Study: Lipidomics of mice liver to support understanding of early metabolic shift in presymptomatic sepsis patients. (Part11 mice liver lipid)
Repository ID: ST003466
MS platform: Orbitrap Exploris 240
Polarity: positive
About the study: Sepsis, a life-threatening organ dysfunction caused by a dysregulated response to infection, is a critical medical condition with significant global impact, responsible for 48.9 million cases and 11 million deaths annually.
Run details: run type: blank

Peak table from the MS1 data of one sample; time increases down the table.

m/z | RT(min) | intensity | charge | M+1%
520.437 | 13.65 | 9.0e4 | - | -
607.468 | 13.65 | 7.1e4 | - | -
661.496 | 13.65 | 6.2e4 | - | -
629.195 | 13.65 | 6.2e4 | - | -
510.400 | 13.65 | 5.9e4 | - | -
584.438 | 13.65 | 5.8e4 | - | -
936.749 | 13.67 | 1.4e5 | - | -
982.258 | 13.67 | 1.1e5 | 1 | 66
1024.620 | 13.67 | 1.0e5 | - | -
612.374 | 13.67 | 8.3e4 | - | -
818.595 | 13.67 | 5.9e4 | - | -
688.520 | 13.67 | 5.5e4 | - | -
624.137 | 13.67 | 5.4e4 | - | -
674.504 | 13.67 | 5.0e4 | - | -
815.596 | 13.67 | 4.9e4 | - | -
669.622 | 13.68 | 7.8e4 | - | -
659.481 | 13.68 | 4.6e4 | - | -
686.204 | 13.69 | 1.3e5 | - | -
798.593 | 13.69 | 9.6e4 | - | -
801.588 | 13.69 | 8.4e4 | - | -
1040.631 | 13.69 | 5.8e4 | - | -
380.337 | 13.69 | 5.4e4 | - | -
697.653 | 13.69 | 5.3e4 | - | -
701.192 | 13.70 | 1.1e5 | - | -
687.507 | 13.70 | 8.6e4 | - | -
817.276 | 13.70 | 7.8e4 | - | -
789.077 | 13.70 | 7.2e4 | - | -
826.611 | 13.70 | 7.1e4 | - | -
998.290 | 13.70 | 6.4e4 | 1 | 95
984.257 | 13.71 | 7.8e4 | - | -
522.597 | 13.71 | 7.2e4 | - | -
703.545 | 13.72 | 6.5e4 | - | -
615.488 | 13.72 | 6.2e4 | - | -
585.444 | 13.72 | 5.4e4 | - | -
914.348 | 13.72 | 5.2e4 | - | -
466.374 | 13.72 | 4.8e4 | - | -
538.539 | 13.73 | 6.4e4 | - | -
469.393 | 13.73 | 6.1e4 | - | -
776.235 | 13.73 | 5.7e4 | - | -
573.360 | 13.73 | 4.9e4 | - | -
726.624 | 13.73 | 4.7e4 | - | -
734.527 | 13.73 | 4.7e4 | - | -
795.580 | 13.74 | 7.2e4 | - | -
705.520 | 13.74 | 5.7e4 | - | -
1399.993 | 13.74 | 4.9e4 | - | -
742.619 | 13.75 | 6.7e4 | - | -
626.660 | 13.75 | 6.2e4 | - | -
623.803 | 13.75 | 5.1e4 | 3 | 107
666.001 | 13.76 | 6.5e4 | - | -
687.202 | 13.76 | 6.2e4 | - | -
469.295 | 13.76 | 5.5e4 | - | -
520.486 | 13.78 | 9.2e4 | - | -
698.593 | 13.78 | 8.4e4 | 1 | 70
728.603 | 13.78 | 5.6e4 | - | -
450.415 | 13.78 | 5.2e4 | - | -
557.445 | 13.78 | 5.1e4 | - | -
636.556 | 13.79 | 7.4e4 | - | -
837.291 | 13.79 | 7.1e4 | - | -
783.574 | 13.79 | 7.0e4 | - | -
1013.749 | 13.79 | 6.3e4 | - | -
578.437 | 13.79 | 5.8e4 | - | -
643.527 | 13.79 | 5.5e4 | - | -
555.176 | 13.79 | 5.0e4 | - | -
725.534 | 13.81 | 7.6e4 | - | -
305.303 | 13.81 | 6.3e4 | - | -
933.694 | 13.81 | 6.2e4 | - | -
674.556 | 13.81 | 6.1e4 | - | -
721.206 | 13.82 | 9.7e4 | - | -
731.536 | 13.82 | 8.8e4 | - | -
775.564 | 13.82 | 7.3e4 | - | -
1020.698 | 13.82 | 6.1e4 | - | -
856.305 | 13.82 | 6.0e4 | - | -
587.868 | 13.83 | 7.0e4 | - | -
521.829 | 13.83 | 6.2e4 | - | -
363.310 | 13.83 | 5.2e4 | - | -
922.771 | 13.84 | 1.5e5 | 1 | 70
617.466 | 13.84 | 7.6e4 | - | -
726.531 | 13.84 | 7.1e4 | - | -
894.999 | 13.84 | 6.5e4 | - | -
649.481 | 13.84 | 6.0e4 | - | -
608.385 | 13.84 | 5.6e4 | - | -
672.527 | 13.84 | 5.4e4 | - | -
628.551 | 13.85 | 1.4e5 | 1 | 50
955.759 | 13.85 | 1.0e5 | 1 | 85
1006.866 | 13.85 | 8.9e4 | 1 | 71
785.581 | 13.85 | 4.7e4 | - | -
927.729 | 13.86 | 1.1e5 | 1 | 52
978.834 | 13.86 | 1.0e5 | 1 | 57
633.507 | 13.86 | 8.9e4 | - | -
304.896 | 13.87 | 1.3e5 | - | -
682.180 | 13.87 | 1.0e5 | - | -
757.555 | 13.87 | 6.9e4 | - | -
937.572 | 13.87 | 6.8e4 | - | -
629.196 | 13.87 | 6.6e4 | - | -
769.566 | 13.87 | 6.0e4 | - | -
757.638 | 13.87 | 5.5e4 | - | -
956.707 | 13.87 | 5.4e4 | - | -
803.589 | 13.88 | 8.4e4 | - | -
762.560 | 13.88 | 7.2e4 | - | -
623.804 | 13.88 | 7.0e4 | - | -
